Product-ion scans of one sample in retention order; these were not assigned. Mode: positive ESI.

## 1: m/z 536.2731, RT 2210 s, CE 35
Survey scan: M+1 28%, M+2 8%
above 25% of base peak: 483.9380 322.0374 321.0507 482.9491
5-25%: 501.7756 500.8387 482.2869
below 5%: 519.1054

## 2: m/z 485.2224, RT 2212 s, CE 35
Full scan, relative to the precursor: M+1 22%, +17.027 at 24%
above 25% of base peak: 338.9123 320.9219 355.2549 466.7943 147.0058 305.0898 467.4047
5-25%: 322.7055 162.9039 320.2307 335.1047 449.3627 223.1429 302.9207

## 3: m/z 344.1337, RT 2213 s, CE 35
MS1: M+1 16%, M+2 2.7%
above 25% of base peak: 166.0291 165.0155 147.9361 146.9314
5-25%: 310.0503 181.0260 180.0029 183.0185 182.0721
below 5%: 326.9465

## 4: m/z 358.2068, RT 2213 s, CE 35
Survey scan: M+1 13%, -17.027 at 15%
above 25% of base peak: 341.0499

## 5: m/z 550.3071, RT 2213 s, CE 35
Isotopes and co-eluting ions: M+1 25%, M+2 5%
above 25% of base peak: 371.1246
5-25%: 297.2069

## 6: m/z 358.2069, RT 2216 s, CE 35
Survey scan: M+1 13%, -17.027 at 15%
above 25% of base peak: 341.0667

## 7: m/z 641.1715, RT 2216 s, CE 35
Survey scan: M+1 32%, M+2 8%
above 25% of base peak: 480.0968 479.1286
5-25%: 318.2155 317.1268
below 5%: 624.4199

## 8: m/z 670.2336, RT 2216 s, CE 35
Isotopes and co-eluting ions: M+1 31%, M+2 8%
above 25% of base peak: 653.1432 627.4196 495.1860 509.3049 635.3915
5-25%: 478.5313 634.5938 473.3663 541.1362 424.7952 465.1546 521.2269 613.2016 581.4097

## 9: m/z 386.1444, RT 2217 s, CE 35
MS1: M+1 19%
above 25% of base peak: 341.1039
below 5%: 323.2257

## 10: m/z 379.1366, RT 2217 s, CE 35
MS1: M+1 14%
above 25% of base peak: 321.2122
5-25%: 361.2650 343.1449 216.9356 170.9711

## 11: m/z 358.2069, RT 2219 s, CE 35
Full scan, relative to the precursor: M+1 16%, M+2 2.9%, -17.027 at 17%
above 25% of base peak: 341.0751

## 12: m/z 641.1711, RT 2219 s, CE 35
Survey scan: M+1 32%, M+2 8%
above 25% of base peak: 479.0200 480.0613 317.0777
5-25%: 318.1271

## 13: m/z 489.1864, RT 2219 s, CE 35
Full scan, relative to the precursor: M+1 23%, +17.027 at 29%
above 25% of base peak: 327.1749 471.2582
5-25%: 343.1743 341.2278 309.0984 234.9566 311.0567 296.9871 335.3411 239.1825 163.1141 443.2138 295.0360 313.2944

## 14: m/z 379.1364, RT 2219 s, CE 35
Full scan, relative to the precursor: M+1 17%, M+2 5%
above 25% of base peak: 321.1666
5-25%: 277.1415 361.2556
below 5%: 333.1298

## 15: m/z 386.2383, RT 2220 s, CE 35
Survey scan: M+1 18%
above 25% of base peak: 341.0426
below 5%: 323.1498

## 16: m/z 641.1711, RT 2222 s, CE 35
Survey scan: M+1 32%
above 25% of base peak: 479.0344
5-25%: 317.1282

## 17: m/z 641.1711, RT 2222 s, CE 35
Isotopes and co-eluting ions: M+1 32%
above 25% of base peak: 480.0345 479.0753
5-25%: 318.1937 317.1276

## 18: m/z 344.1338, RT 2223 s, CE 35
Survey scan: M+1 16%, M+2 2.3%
above 25% of base peak: 164.9355 146.9886
5-25%: 308.9508 179.9734 181.9557

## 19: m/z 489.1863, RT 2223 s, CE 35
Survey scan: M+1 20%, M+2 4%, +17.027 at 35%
above 25% of base peak: 327.1627 471.2033
5-25%: 341.1206 445.3161 357.3095 453.2815 431.2627 323.0182 235.1418
below 5%: 343.3286 325.2149

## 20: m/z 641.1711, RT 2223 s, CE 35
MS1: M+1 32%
above 25% of base peak: 481.0398 480.0673
5-25%: 479.0770 317.1380 318.1661 319.1667

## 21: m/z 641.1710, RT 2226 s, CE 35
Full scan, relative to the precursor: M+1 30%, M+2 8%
above 25% of base peak: 479.0629
5-25%: 317.1615

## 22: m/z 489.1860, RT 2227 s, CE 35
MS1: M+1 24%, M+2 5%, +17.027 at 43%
above 25% of base peak: 327.1480 471.3095
5-25%: 445.1673 311.2073 341.1538 309.1787 357.0118 345.1258
below 5%: 379.3374 181.1969 207.1219

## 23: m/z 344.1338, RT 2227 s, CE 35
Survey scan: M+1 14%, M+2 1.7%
above 25% of base peak: 164.9654 146.9778
5-25%: 308.9394 180.0682 182.0327
below 5%: 327.0560

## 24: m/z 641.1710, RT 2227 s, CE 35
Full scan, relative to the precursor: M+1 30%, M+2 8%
above 25% of base peak: 481.1293 480.0900
5-25%: 479.0091 319.0838 317.1008 318.1380

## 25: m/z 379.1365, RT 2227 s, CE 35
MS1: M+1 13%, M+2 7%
above 25% of base peak: 321.1978
5-25%: 361.0324 277.0993

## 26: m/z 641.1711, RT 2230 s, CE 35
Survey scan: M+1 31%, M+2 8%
above 25% of base peak: 479.0314
5-25%: 317.0923

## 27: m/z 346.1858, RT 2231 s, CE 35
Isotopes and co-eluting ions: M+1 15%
above 25% of base peak: 325.2418 165.0112 328.2683 326.1365 166.1103 180.1764 147.0775 318.1632
5-25%: 317.0173 166.9969 329.1768 296.3515 148.0489 148.9649

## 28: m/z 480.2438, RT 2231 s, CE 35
above 25% of base peak: 318.2081 317.1285 349.3004
5-25%: 319.2378 463.2288 294.9469 455.3932
below 5%: 403.2050

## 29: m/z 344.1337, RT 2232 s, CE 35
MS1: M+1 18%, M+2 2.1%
above 25% of base peak: 164.9667 146.9611
5-25%: 308.8376 180.0395 181.9054
below 5%: 327.2847

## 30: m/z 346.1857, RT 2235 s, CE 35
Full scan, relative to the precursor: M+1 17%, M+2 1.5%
above 25% of base peak: 325.1479 333.7507
5-25%: 328.2556 149.0663 146.8614 319.1468 131.0427 137.8344 305.2526 165.0064 167.1132 329.3693 166.2061 318.1104

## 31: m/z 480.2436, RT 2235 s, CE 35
above 25% of base peak: 349.2241 318.1263 317.3647 319.2751
5-25%: 295.0222 403.1435 461.9627 361.1970 464.2939 258.8091 444.4521 248.7989 276.9323 390.2923

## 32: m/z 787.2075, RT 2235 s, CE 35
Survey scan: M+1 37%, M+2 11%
above 25% of base peak: 287.0690

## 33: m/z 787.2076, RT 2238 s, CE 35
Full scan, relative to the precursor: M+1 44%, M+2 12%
above 25% of base peak: 287.0899

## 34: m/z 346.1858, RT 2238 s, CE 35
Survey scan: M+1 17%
above 25% of base peak: 325.0884
5-25%: 328.1600 138.0306 316.0071 325.8081 172.8671 334.8719 149.0768 319.1732 229.1444 329.1056 327.3907 291.1118 313.9149

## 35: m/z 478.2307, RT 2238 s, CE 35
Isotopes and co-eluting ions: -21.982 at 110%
above 25% of base peak: 349.2380 318.1423 462.0702 295.0385 319.2489 403.2102 317.0742 444.2019
5-25%: 282.8171 237.0094 463.1931 445.0734 399.0880 361.2918

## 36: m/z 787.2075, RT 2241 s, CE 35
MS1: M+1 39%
above 25% of base peak: 287.0630

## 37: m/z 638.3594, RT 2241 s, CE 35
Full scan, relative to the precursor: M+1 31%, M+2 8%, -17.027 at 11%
above 25% of base peak: 459.1934

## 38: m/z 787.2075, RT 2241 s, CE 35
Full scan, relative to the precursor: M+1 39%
above 25% of base peak: 287.0938 288.0426

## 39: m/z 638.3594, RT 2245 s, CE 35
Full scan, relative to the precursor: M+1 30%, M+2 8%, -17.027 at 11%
above 25% of base peak: 459.1699

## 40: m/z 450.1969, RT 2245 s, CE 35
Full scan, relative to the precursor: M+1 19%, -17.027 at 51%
above 25% of base peak: 432.1899 333.1833 229.1884 384.1349 288.1749 436.6985 186.9604 433.0856 422.2901 415.1225 373.2220 389.1275 397.0966 317.1746

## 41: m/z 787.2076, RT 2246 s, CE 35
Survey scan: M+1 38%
above 25% of base peak: 287.0995 288.0273

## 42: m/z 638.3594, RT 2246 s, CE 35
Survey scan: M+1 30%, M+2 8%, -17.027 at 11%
above 25% of base peak: 460.2962 459.1781
5-25%: 619.2682 621.3813
below 5%: 595.6937

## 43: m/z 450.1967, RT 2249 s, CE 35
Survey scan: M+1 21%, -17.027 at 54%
above 25% of base peak: 288.0183 287.3358 415.1474 397.2588 404.0930 433.4272 229.0416 167.1131 414.0851 432.2771
5-25%: 391.3491 372.7770 276.9133 384.2853

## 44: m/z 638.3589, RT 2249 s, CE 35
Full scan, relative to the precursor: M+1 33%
above 25% of base peak: 459.2187

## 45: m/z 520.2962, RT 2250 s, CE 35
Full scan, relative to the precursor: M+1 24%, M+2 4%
above 25% of base peak: 341.1552

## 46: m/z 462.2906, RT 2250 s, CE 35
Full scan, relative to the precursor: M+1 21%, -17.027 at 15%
above 25% of base peak: 445.2117

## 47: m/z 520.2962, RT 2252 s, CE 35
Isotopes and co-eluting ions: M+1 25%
above 25% of base peak: 341.1213

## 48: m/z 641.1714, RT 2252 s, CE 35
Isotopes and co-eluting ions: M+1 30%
above 25% of base peak: 479.0460 317.1204
5-25%: 460.6813
below 5%: 461.3320

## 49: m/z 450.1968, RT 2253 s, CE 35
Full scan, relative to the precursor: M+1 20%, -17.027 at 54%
above 25% of base peak: 167.0289 433.1385 415.1471 397.1371 288.1560 432.4148 373.1389
5-25%: 379.0931 138.9756 414.4657 229.1125 287.0482 311.1717 289.2121

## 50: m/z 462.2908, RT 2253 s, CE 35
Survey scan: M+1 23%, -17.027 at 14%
above 25% of base peak: 445.2785

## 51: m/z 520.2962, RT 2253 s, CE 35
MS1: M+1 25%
above 25% of base peak: 342.1975 341.1761

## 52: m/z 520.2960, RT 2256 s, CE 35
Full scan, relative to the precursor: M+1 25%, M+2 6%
above 25% of base peak: 341.1183

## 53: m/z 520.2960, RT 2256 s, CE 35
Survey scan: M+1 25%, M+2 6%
above 25% of base peak: 342.1033 341.1598

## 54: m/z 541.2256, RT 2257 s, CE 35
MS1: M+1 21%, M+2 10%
above 25% of base peak: 379.2364 523.2698
5-25%: 423.1955 522.1667 459.5399 481.1940 421.3884 384.4086 393.3427 463.2767
below 5%: 505.3576 335.3184

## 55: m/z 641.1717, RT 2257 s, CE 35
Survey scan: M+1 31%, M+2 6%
above 25% of base peak: 479.0619 317.0934

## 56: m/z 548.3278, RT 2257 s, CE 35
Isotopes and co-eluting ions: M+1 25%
above 25% of base peak: 341.0833

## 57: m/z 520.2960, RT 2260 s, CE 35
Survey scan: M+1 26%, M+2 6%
above 25% of base peak: 342.2784 341.1473

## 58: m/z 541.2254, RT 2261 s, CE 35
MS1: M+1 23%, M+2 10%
above 25% of base peak: 379.2410 523.0608
5-25%: 421.3797 390.9929 525.3919
below 5%: 463.2757 301.0569 494.9858

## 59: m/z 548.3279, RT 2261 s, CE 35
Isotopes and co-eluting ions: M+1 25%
above 25% of base peak: 341.1156

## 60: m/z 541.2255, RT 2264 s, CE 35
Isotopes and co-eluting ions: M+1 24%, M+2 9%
above 25% of base peak: 379.2656 523.1319
5-25%: 405.2414 481.0825 436.8091 380.2297
below 5%: 505.3326 335.2522 377.0656

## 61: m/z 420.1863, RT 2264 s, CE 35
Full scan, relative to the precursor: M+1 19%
above 25% of base peak: 295.1171 258.7076 223.0366 402.6657 240.9486 270.8960
5-25%: 374.7127 401.3327 132.8443 149.9931 376.3344 170.8935 126.9521 287.9673

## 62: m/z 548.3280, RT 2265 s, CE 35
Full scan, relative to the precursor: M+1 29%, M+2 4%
above 25% of base peak: 341.1232

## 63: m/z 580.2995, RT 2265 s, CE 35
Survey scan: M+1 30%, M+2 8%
above 25% of base peak: 365.0742 526.9715
5-25%: 526.3705

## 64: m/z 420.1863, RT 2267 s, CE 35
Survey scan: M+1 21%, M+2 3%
above 25% of base peak: 295.0344 258.7079 222.9537
5-25%: 402.3131 240.8274 270.9131 294.2714 403.0799 252.7818 288.0871 257.8760
below 5%: 150.0839 205.0147 270.0374

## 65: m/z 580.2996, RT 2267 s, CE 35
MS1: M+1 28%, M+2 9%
above 25% of base peak: 365.0815 526.9001

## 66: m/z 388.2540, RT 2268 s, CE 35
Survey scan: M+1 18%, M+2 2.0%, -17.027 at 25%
above 25% of base peak: 371.1780

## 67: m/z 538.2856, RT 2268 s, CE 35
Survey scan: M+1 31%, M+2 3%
above 25% of base peak: 209.0923 227.0405 520.3964 479.2707 519.7661 376.1816
5-25%: 521.0836 358.0173 173.2043 495.0969 344.0934 320.9150 341.1299 377.2202

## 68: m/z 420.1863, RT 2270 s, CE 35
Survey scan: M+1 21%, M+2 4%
above 25% of base peak: 294.8624 258.7886 223.0423
5-25%: 240.8307 270.8880 402.8479 402.0797 252.7331 257.7969 288.0162
below 5%: 205.0058

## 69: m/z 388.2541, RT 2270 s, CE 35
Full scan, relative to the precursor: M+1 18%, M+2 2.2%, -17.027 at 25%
above 25% of base peak: 371.2376

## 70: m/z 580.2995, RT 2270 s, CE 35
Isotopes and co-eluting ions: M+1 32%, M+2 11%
above 25% of base peak: 365.1409 526.9238
below 5%: 526.1994

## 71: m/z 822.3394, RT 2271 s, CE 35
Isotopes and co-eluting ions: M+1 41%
above 25% of base peak: 646.0876 778.3045 389.0283 644.3327 745.0355 598.2814 569.3950 459.1449 626.2883 790.2122
5-25%: 746.4667 658.9219 804.1612 605.4629

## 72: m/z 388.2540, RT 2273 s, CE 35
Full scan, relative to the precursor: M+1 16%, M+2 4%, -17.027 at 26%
above 25% of base peak: 371.2311

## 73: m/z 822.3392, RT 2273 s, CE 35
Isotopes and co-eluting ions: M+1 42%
above 25% of base peak: 778.6093 745.2753 768.2150 646.2701 528.4862 556.4073 575.2502 638.1243 804.2783 746.2302 574.2837 645.5507 790.0825 595.2736

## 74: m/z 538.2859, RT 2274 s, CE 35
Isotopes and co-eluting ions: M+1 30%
above 25% of base peak: 209.1373 227.0473
5-25%: 520.3078 295.1199 387.7704 358.7623 341.2543 388.9113 449.1450 519.5642 493.1906 521.1375 409.1373 364.0432

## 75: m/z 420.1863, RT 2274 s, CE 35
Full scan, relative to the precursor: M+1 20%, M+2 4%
above 25% of base peak: 296.0013 294.8987 258.9761 223.9865 222.9005 259.8410 240.7405
5-25%: 271.7600 258.1513 241.7890 253.8664 402.4918 289.0491 175.1107

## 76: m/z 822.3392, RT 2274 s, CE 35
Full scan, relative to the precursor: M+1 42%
above 25% of base peak: 805.3376 747.1973 556.3418 621.8478 347.3567 749.4187 627.6466 691.4203 769.2569
5-25%: 661.3469 647.6826 409.4787 766.0081 639.0399

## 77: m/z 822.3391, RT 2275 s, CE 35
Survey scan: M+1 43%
above 25% of base peak: 690.1722 745.3234 728.2228 804.1611 746.5795 763.8315 573.5680 640.3557 434.3859 778.2729 646.2948 628.0566 700.1017
5-25%: 545.3126

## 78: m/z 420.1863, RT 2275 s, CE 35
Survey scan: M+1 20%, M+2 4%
above 25% of base peak: 295.0209 296.0742 258.8617 224.0107 259.9431 403.4074 222.9315 271.9721 404.0421
5-25%: 240.8822 241.8319 174.9316 255.8653 289.0842

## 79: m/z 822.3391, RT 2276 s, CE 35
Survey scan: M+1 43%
above 25% of base peak: 805.3253 647.3714 764.3980 791.5685 779.1400 661.4277 761.1738 591.0538 776.7908 291.1822 457.3742 710.4977 437.4175 575.6571

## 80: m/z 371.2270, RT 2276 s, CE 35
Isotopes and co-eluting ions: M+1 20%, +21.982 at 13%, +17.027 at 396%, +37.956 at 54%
above 25% of base peak: 132.9846 177.0800 283.1230 327.2434 221.0154
5-25%: 265.0405 353.1418 309.0962 239.1914
below 5%: 209.1630 175.0964

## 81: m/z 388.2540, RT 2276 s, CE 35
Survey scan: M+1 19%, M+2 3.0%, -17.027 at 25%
above 25% of base peak: 372.1932
5-25%: 371.2010

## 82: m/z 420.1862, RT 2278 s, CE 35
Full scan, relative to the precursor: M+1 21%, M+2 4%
above 25% of base peak: 403.3214 222.8801 223.8772 240.7356 271.9156 296.2695 270.8375
5-25%: 260.0003 252.9575 132.9313 241.7971 253.8010 403.9854 289.0511

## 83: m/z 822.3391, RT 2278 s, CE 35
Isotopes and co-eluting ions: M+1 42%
above 25% of base peak: 746.7467 805.3865 646.1242 779.4892 647.3381 625.5046 709.6830 689.0276 729.5385 773.6815 491.2720 600.9299 667.2039 431.3735

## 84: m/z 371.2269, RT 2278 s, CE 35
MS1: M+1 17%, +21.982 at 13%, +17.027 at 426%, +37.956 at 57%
above 25% of base peak: 132.9407 177.0355 327.1949 283.1889
5-25%: 264.9226 221.1183 352.9836 309.0473 209.0521
below 5%: 239.1241

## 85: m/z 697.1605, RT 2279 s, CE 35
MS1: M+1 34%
above 25% of base peak: 287.0981 449.0431
5-25%: 535.0914 329.1909 517.1854

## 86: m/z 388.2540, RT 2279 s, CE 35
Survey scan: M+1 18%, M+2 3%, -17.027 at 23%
above 25% of base peak: 372.2921
5-25%: 371.4417

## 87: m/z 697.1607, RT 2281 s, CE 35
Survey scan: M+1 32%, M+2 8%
above 25% of base peak: 287.0291 449.0516
5-25%: 535.0641 329.0941 517.0807

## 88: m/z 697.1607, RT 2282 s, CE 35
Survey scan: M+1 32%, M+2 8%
above 25% of base peak: 287.1118 449.0714
5-25%: 535.0106 329.1144 517.1066

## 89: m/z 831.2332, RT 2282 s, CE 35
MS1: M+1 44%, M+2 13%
above 25% of base peak: 301.0854
5-25%: 286.0623

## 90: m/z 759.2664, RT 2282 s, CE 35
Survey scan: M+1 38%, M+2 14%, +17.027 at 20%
above 25% of base peak: 287.3086 741.3707 597.3205 587.5136 583.1976 403.3003 265.0232 627.6790 579.4421 652.7953
5-25%: 626.7850 724.2981 392.3008 561.1595

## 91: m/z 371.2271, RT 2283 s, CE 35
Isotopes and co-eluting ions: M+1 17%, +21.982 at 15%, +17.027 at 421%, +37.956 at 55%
above 25% of base peak: 133.0526 177.0508 283.1801 327.2374 265.0048 353.3230
5-25%: 221.0180 116.9829 299.2659 191.0753 219.0172
below 5%: 209.1681

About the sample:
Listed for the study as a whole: Petroselinum crispum, blank sample
Acquired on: LTQ-FT (Thermo Fisher Scientific)
This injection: organism: Petroselinum crispum; treatment: greenhouse grown, 15N labeled; cultivar: Paramount
Title: LC-MS analysis of parsley
